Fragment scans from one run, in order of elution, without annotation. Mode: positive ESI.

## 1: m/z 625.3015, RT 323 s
m/z        intensità
103.863    41
121.034    48
139.080    59
142.939    28
199.172    32
209.118    37
211.089    38
219.140    49
301.132    27
311.122    83
313.130    31
313.161    28
335.215    25
337.164    27
341.729    29
351.187    42
371.233    26
407.268    30
409.737    59
420.226    44
431.252    31
470.237    25
483.843    59
488.741    41
549.345    37
559.303    35
561.372    33
588.290    26
609.322    41
619.702    39
621.423    43
622.325    58
622.441    27
622.851    42
623.257    53
623.358    100

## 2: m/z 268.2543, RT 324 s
m/z        intensità
109.095    70
116.081    92
151.120    93
160.802    51
205.143    75
212.149    78
221.749    86
229.208    47
238.247    78
248.005    8
249.181    46
251.190    46
253.197    100
260.739    42
266.153    58
266.182    64

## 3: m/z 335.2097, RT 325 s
m/z        intensità
105.901    8
161.093    61
181.115    66
224.171    61
239.214    27
245.080    100
261.225    45
271.269    60
276.232    50
277.179    50
292.212    58
299.221    47
301.180    45
315.130    55
332.042    34
332.318    74
333.213    66
333.279    47

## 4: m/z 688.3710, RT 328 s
m/z        intensità
118.887    50
142.940    64
189.111    61
199.174    100
261.134    36
305.189    78
307.893    36
311.126    42
316.322    58
320.064    46
336.182    46
385.265    49
420.275    46
435.998    35
437.220    43
465.286    46
497.274    38
527.273    33
541.290    47
547.257    43
572.445    36
599.267    53
601.383    36
607.206    35
609.203    38
627.211    40
635.417    39
638.411    51
644.399    49
651.371    47
677.399    71
677.909    85
684.374    46
685.348    38
686.405    44

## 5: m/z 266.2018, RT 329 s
m/z        intensità
95.089     96
139.084    100
225.134    94
247.203    94
251.196    71
263.827    96
264.137    85

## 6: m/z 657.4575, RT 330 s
m/z        intensità
118.094    40
124.084    54
149.003    52
199.180    46
228.106    43
231.159    59
233.172    39
281.112    40
291.250    37
299.810    39
311.059    41
313.130    48
335.201    43
344.288    38
347.215    58
349.272    100
364.158    55
375.236    35
384.242    37
386.054    38
391.167    35
406.308    40
415.231    39
434.254    40
467.685    38
470.241    37
492.312    45
509.321    54
556.233    46
558.192    63
583.335    56
599.246    38
622.832    55
623.324    42
634.786    53
657.467    37

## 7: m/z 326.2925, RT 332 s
m/z        intensità
165.158    31
194.973    52
259.013    49
263.239    34
265.255    46
268.262    100
280.266    27
281.103    34
281.263    45
308.244    31
308.291    70
309.282    13
310.161    13
311.127    39
311.256    45

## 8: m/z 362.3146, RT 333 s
m/z        intensità
136.924    31
151.152    25
172.941    46
206.133    47
229.218    49
237.113    19
261.138    27
265.090    44
274.122    26
303.156    39
305.102    40
310.190    38
323.123    44
339.163    42
341.133    100
342.297    46
343.244    38
346.263    36
360.181    31
360.223    28

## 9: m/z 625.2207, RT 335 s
m/z        intensità
96.855     10
142.933    15
149.058    11
157.840    16
162.064    14
163.940    13
180.069    14
204.186    18
256.039    14
277.948    13
282.007    14
294.885    15
302.162    11
310.245    14
310.883    14
311.124    70
311.182    11
312.126    23
313.126    16
314.194    15
333.258    14
336.415    13
337.004    11
337.104    100
338.099    30
340.098    12
343.144    12
355.298    14
400.253    11
496.263    14
563.991    13
610.319    13
622.377    18
622.937    11
623.011    16
623.404    12

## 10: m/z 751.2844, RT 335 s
m/z        intensità
90.998     19
152.078    13
153.093    12
222.155    20
227.122    14
249.115    12
303.116    38
311.147    19
317.331    12
325.176    12
335.193    13
337.106    16
338.113    13
350.207    11
377.286    18
409.186    13
411.250    14
425.452    11
434.283    15
437.192    100
438.200    34
439.197    12
440.673    11
441.012    11
441.091    15
483.234    15
543.269    12
561.305    12
617.272    13
728.359    12
747.269    12
748.053    16
748.467    14
748.516    12
749.424    12
749.443    19

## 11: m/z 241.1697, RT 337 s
m/z        intensità
93.064     73
111.039    50
123.126    73
125.090    63
137.089    55
149.052    15
166.097    100
177.173    26
179.176    39
184.060    71
189.163    68
195.100    63
205.190    52
221.198    60
225.209    52
227.062    74

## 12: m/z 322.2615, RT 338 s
m/z        intensità
107.090    46
109.064    58
117.011    55
144.873    51
145.082    26
160.800    44
170.822    6
179.141    47
191.178    47
212.848    65
225.111    40
249.034    47
251.174    58
261.141    29
265.174    100
279.227    41
285.286    32
287.154    40
287.195    66
318.048    34
320.238    51

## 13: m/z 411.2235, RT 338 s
m/z        intensità
112.082    86
119.083    76
179.971    49
214.162    76
223.132    84
241.107    69
257.142    67
263.126    56
281.192    89
296.162    51
343.133    60
343.262    67
369.372    78
373.088    65
374.104    64
389.111    67
391.269    73
393.181    76
400.205    100
405.086    51
405.306    69
408.466    67
409.213    53
409.240    87
409.319    64

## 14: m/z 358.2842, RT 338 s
m/z        intensità
104.071    100
121.098    42
122.087    67
123.042    31
132.079    26
133.913    26
135.056    68
135.952    18
195.128    32
212.131    51
225.033    45
227.128    43
227.212    28
246.162    37
247.071    46
257.200    46
267.125    32
282.271    45
283.155    59
299.190    16
299.266    37
306.147    52
317.208    55
325.158    44
331.234    33
338.130    44
339.262    44
344.927    23

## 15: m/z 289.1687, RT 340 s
m/z        intensità
135.109    71
151.112    81
176.958    77
201.770    71
205.194    83
245.117    73
247.134    62
248.905    87
263.068    63
274.188    25
286.746    35
287.050    48
287.124    77
287.161    100
287.198    73

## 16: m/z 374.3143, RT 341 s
m/z        intensità
93.067     37
137.912    7
237.153    25
255.232    100
256.243    73
268.262    19
269.267    35
297.149    39
301.108    30
309.163    48
311.217    30
313.183    18
313.218    29
315.208    16
327.175    46
328.400    29
334.138    11
336.281    36
351.206    25
356.290    32
368.233    11
371.460    22
371.990    22
372.235    67
372.320    80

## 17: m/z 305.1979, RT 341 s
m/z        intensità
121.045    64
150.922    79
153.162    62
162.960    53
180.029    87
187.140    70
197.177    45
227.065    51
236.904    28
250.229    53
253.156    85
253.913    62
265.154    17
265.203    25
280.195    66
303.124    100
303.157    72
303.168    30
303.185    55
303.221    28

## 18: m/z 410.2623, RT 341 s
m/z        intensità
83.066     42
99.044     63
138.056    64
145.010    82
208.012    51
233.142    43
273.177    41
289.127    30
329.710    17
333.193    39
337.175    22
342.164    61
343.137    67
343.221    37
346.307    51
349.284    43
354.223    89
367.169    51
408.269    100

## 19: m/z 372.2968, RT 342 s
m/z        intensità
99.955     28
110.102    38
133.083    36
138.909    45
141.085    42
144.104    36
145.105    23
171.102    29
190.824    30
195.070    41
203.181    38
211.072    34
211.208    32
235.128    22
247.870    38
253.220    25
254.091    21
255.235    59
261.183    33
267.155    38
268.266    100
287.158    28
304.204    25
311.128    60
312.135    49
313.238    73
315.216    33
315.244    30
321.259    23
337.355    26
349.951    28
353.325    28
369.346    29
370.238    38
370.269    33
370.338    35

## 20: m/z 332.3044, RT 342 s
m/z        intensità
106.049    86
129.050    61
169.071    80
206.897    64
219.217    76
225.831    83
241.247    32
265.142    78
265.813    73
269.267    100
273.141    92
285.286    66
291.169    41
294.206    56
296.303    36
297.290    75
312.128    64
313.145    64
314.307    71
315.230    47
315.283    86
315.318    49
321.776    39
328.682    75
329.312    73
330.261    73

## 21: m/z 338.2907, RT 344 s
m/z        intensità
118.935    63
128.055    53
128.147    84
193.046    55
200.123    37
205.069    69
223.130    57
255.104    29
259.212    80
261.206    80
269.009    84
273.184    96
277.219    73
297.208    100
299.168    88
299.232    59
311.168    90
336.303    74

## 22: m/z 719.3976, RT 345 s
m/z        intensità
95.044     86
110.104    65
174.794    67
215.180    60
226.963    62
263.103    62
263.798    68
269.142    56
271.131    68
275.006    56
311.133    51
357.188    51
427.249    71
437.158    63
448.289    56
456.200    57
464.291    63
469.323    65
478.251    70
497.150    81
503.302    52
537.334    59
547.265    52
548.287    75
569.302    52
659.437    65
664.434    60
664.886    51
668.391    68
689.361    76
692.008    86
700.764    73
701.069    86
707.423    100
716.393    63
717.396    95

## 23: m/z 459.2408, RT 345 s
m/z        intensità
145.019    81
151.078    72
177.112    83
199.163    64
208.928    79
223.132    45
233.112    100
251.076    72
278.751    26
291.685    68
313.207    53
324.283    57
325.187    70
331.186    79
372.308    62
379.148    62
409.351    47
413.226    36
432.162    49
440.368    53
452.141    36
457.304    94

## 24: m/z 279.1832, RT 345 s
m/z        intensità
121.100    48
127.120    78
138.979    64
221.153    100
228.904    62
237.100    78
261.147    72
261.179    57
263.165    86
263.190    66
264.934    21
276.976    81
277.149    81
277.178    60
277.218    64

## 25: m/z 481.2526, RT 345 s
m/z        intensità
127.077    100
135.113    75
145.050    77
211.095    94
301.135    65
311.129    65
331.255    54
340.252    88
342.182    81
347.174    73
359.222    85
371.172    77
378.149    100
379.067    71
401.094    54
411.125    56
413.214    77
415.049    60
419.223    56
421.182    42
428.175    69
437.246    81
438.404    50
441.192    62
479.148    90
479.183    69
479.255    67
479.301    81
479.710    46

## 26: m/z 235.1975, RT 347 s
m/z        intensità
107.992    92
109.104    83
137.131    72
161.141    60
182.879    11
191.181    68
193.098    74
216.064    70
217.197    100
219.210    68
223.004    92
233.112    41

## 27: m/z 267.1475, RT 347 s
m/z        intensità
88.871     45
95.083     69
109.104    66
111.084    42
113.096    52
123.108    67
133.065    60
135.058    98
137.129    57
141.087    73
160.046    78
173.132    63
177.786    85
179.000    58
179.110    55
191.184    87
193.193    49
209.179    42
211.000    61
211.211    51
215.175    54
226.852    66
226.936    81
229.103    63
229.142    63
231.214    48
233.234    60
249.059    57
249.235    52
251.195    63
265.138    100
265.219    61

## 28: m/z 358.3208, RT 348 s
m/z        intensità
98.101     36
111.065    29
119.083    30
203.184    12
216.130    30
221.189    34
240.243    28
254.904    26
258.962    15
263.737    28
265.138    5
269.136    39
269.211    32
288.938    28
289.931    27
307.702    28
315.212    29
316.022    9
318.187    9
321.269    31
322.307    100
323.313    32
331.162    18
338.295    16
340.321    31
343.145    38
343.307    38
356.189    23

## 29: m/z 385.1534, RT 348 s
m/z        intensità
171.020    68
205.163    67
212.805    56
214.186    58
235.168    77
240.095    49
245.211    63
251.124    65
273.184    49
282.285    49
305.107    56
308.293    72
323.109    72
325.198    60
328.404    81
329.126    23
329.249    53
337.871    47
339.064    37
345.205    82
351.210    49
353.265    60
365.113    89
365.151    77
365.189    77
365.250    75
370.334    100
378.173    51
382.166    18
382.240    25
383.241    56
383.272    60

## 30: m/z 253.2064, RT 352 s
m/z        intensità
95.089     68
109.101    73
111.119    68
117.071    47
123.077    55
124.115    74
125.092    34
135.120    63
137.132    73
177.173    44
178.093    59
183.140    58
185.153    53
191.183    89
197.146    40
199.177    52
205.162    48
209.159    51
209.190    42
213.115    56
213.923    48
217.195    60
218.197    52
233.188    51
234.951    34
235.203    100
236.203    53
237.223    58
238.229    42
251.117    55
251.161    12
251.203    70

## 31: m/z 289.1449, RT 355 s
m/z        intensità
120.969    19
151.098    18
177.026    85
178.032    21
193.117    6
217.202    23
233.093    100
233.884    6
234.100    7
251.117    33
259.317    24
270.283    24
271.118    23
271.167    18
273.177    14
274.115    20
275.197    18
285.174    19
287.137    28
287.193    19

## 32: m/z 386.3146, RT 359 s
m/z        intensità
142.098    32
143.108    44
145.101    28
153.069    40
205.836    32
209.885    23
225.215    42
253.137    30
267.053    33
288.197    34
289.149    36
313.228    37
315.264    26
327.088    35
327.192    27
327.250    100
333.236    38
346.192    40
349.061    62
349.128    23
361.190    24
367.138    50
369.288    52
371.161    49
382.379    21
383.396    30
383.918    16
384.262    29
384.301    37
384.433    35

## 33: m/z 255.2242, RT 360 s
m/z        intensità
95.081     47
97.108     20
129.096    43
137.131    81
149.132    30
151.147    38
152.995    55
158.978    39
163.115    29
164.151    33
175.147    36
176.889    25
177.165    42
189.128    23
193.209    50
195.167    27
204.177    55
209.115    40
212.090    19
215.133    35
217.193    84
219.212    97
219.856    9
220.214    38
221.195    42
235.203    100
236.208    47
237.122    30
237.207    27
237.241    34
238.227    38
240.104    34
253.224    36

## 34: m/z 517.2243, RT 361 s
m/z        intensità
122.028    73
161.002    100
175.964    58
177.114    69
195.053    72
227.218    57
229.139    60
283.188    60
288.931    48
303.135    43
315.158    66
327.272    48
397.328    55
407.236    46
412.098    54
413.283    45
426.714    64
437.341    72
438.345    52
470.263    72
472.281    46
499.301    64
509.285    90
515.336    57

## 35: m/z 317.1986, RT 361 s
m/z        intensità
89.054     28
105.036    22
107.059    15
109.098    19
149.063    21
151.037    15
153.162    12
195.946    8
206.124    21
225.146    14
228.095    10
241.280    19
251.221    6
261.237    17
263.232    16
264.082    12
265.731    7
268.297    23
276.132    8
280.297    7
281.298    24
282.301    6
298.308    100
299.192    13
299.312    34
301.221    16
315.189    33
317.196    33

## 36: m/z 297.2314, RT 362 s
m/z        intensità
109.095    46
152.186    34
155.068    41
235.280    6
236.200    16
237.223    30
251.186    49
257.244    36
273.078    53
275.256    43
279.223    32
281.189    11
286.867    28
295.224    100

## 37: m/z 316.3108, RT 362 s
m/z        intensità
87.043     29
137.131    26
148.833    28
149.052    22
159.196    29
169.127    25
203.027    23
211.190    26
222.149    14
229.154    23
243.216    30
251.840    31
257.148    25
262.732    5
268.298    21
269.289    37
273.190    24
278.213    24
280.292    17
296.236    15
296.284    22
298.310    100
299.195    78
299.311    20
299.686    12
301.059    21
301.200    24
301.349    13
314.236    19

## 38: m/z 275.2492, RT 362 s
m/z        intensità
107.088    59
121.102    97
127.077    77
129.072    91
135.113    59
147.117    39
153.091    52
156.919    70
163.099    45
163.158    58
167.112    69
181.094    70
181.122    70
190.169    52
191.175    84
193.131    56
195.143    100
205.131    55
207.140    69
215.180    77
217.193    80
221.126    86
234.143    39
241.286    23
243.117    66
259.201    59
264.211    53
273.097    55

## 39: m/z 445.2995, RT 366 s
m/z        intensità
142.936    4
339.256    5
365.146    4
443.204    100

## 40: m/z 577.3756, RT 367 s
m/z        intensità
217.807    25
239.084    18
261.109    24
261.151    21
267.135    33
275.128    29
276.122    20
278.884    25
298.316    30
299.159    100
305.172    25
315.187    20
317.162    21
365.123    20
366.139    20
366.296    19
386.199    22
399.172    23
400.173    20
408.401    24
443.196    22
443.213    29
452.238    24
471.766    22
493.385    19
509.227    26
522.303    26
530.468    23
561.314    22
566.362    22
575.291    44
575.353    29
575.417    24

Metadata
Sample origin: Homo sapiens
MS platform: maXis
Preparation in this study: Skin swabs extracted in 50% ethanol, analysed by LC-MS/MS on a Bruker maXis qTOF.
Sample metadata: material: facial skin swab; time: day 4
Project: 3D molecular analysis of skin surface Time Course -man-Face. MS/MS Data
